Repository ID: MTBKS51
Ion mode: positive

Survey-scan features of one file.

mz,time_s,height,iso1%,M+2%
146.166,42,2.4e2,-,-
112.008,43,2.8e2,6,-
111.011,43,2.7e2,-,-
128.021,43,1.9e2,-,-
640.887,43,1.4e2,63,57
151.037,43,1.4e2,-,-
223.989,43,4.1e2,-,-
200.973,43,3.1e2,-,-
182.964,43,2.6e2,-,-
198.940,43,2.0e2,-,-
225.988,43,1.5e2,-,-
114.990,43,1.5e2,-,-
224.992,43,1.5e2,-,-
125.988,43,1.3e2,-,-
114.102,45,3.7e2,-,-
131.129,45,3.3e2,-,-
542.732,46,1.2e3,-,-
544.732,46,6.1e2,-,-
290.847,47,2.8e3,-,-
292.848,47,9.6e2,-,-
716.617,47,8.9e2,-,-
632.654,47,8.7e2,-,-
718.615,47,6.8e2,-,-
800.581,47,5.8e2,-,-
208.886,47,5.6e2,-,-
548.692,47,5.5e2,-,-
802.581,47,5.2e2,-,-
806.540,47,4.9e2,-,-
722.582,47,4.4e2,-,-
382.766,47,4.0e2,-,-
886.539,47,3.9e2,-,-
808.539,47,3.7e2,-,-
550.693,47,3.3e2,-,-
466.727,47,3.1e2,-,-
1058.439,47,2.6e2,-,-
124.924,47,2.3e2,-,-
1142.396,47,2.0e2,-,-
1140.422,47,1.7e2,-,-
546.731,47,1.7e2,-,-
1306.345,47,1.5e2,-,-
206.882,48,1.7e3,-,-
122.924,48,1.0e3,-,-
460.770,48,4.3e2,-,-
374.811,48,1.7e2,-,-
291.854,48,1.6e2,-,-
294.846,48,1.3e2,-,-
622.633,48,2.2e2,-,-
334.993,48,2.1e2,-,-
251.030,49,1.3e3,-,-
208.973,49,9.7e2,-,-
112.896,49,4.4e2,-,-
114.895,49,2.1e2,-,-
210.974,49,1.8e2,-,-
213.075,49,8.4e2,-,-
196.050,49,1.3e2,-,-
222.032,49,1.3e2,-,-
185.034,50,1.3e3,-,-
174.897,50,2.4e2,-,-
139.917,50,1.5e2,-,-
310.828,50,1.4e2,-,-
240.869,50,1.4e2,-,-
130.045,51,6.7e2,-,-
147.076,51,5.3e2,-,-
105.113,51,1.2e2,-,-
104.101,51,6.5e2,-,-
148.060,52,3.9e2,-,-
159.077,52,1.7e2,-,-
214.060,52,1.2e2,-,-
219.029,53,1.6e2,-,-
302.027,54,3.3e2,-,-
353.085,54,1.7e2,-,-
263.017,55,3.5e2,-,-
246.061,55,2.5e2,-,-
517.009,55,1.9e2,-,-
323.073,55,1.8e2,-,-
458.188,55,4.6e2,-,-
117.074,55,1.8e2,-,-
859.134,55,1.2e2,-,-
358.099,56,1.1e3,-,-
382.079,56,5.4e2,-,-
383.081,56,4.3e2,-,-
438.057,56,4.0e2,-,-
490.178,56,3.7e2,-,-
783.221,56,3.6e2,-,-
543.131,56,2.8e2,-,-
818.140,56,2.3e2,-,-
127.041,56,2.0e2,-,-
145.051,56,1.3e2,-,-
396.054,56,8.5e2,23,20
244.093,56,4.6e2,14,-
664.122,56,3.5e2,-,-
834.095,56,3.3e2,-,-
261.037,56,2.3e2,-,-
482.109,56,1.9e2,-,-
198.045,56,1.6e2,-,-
477.015,56,1.4e2,-,-
836.108,56,1.3e2,-,-
612.171,56,1.3e2,58,-
584.126,56,1.2e2,-,-
795.153,56,1.2e2,-,-
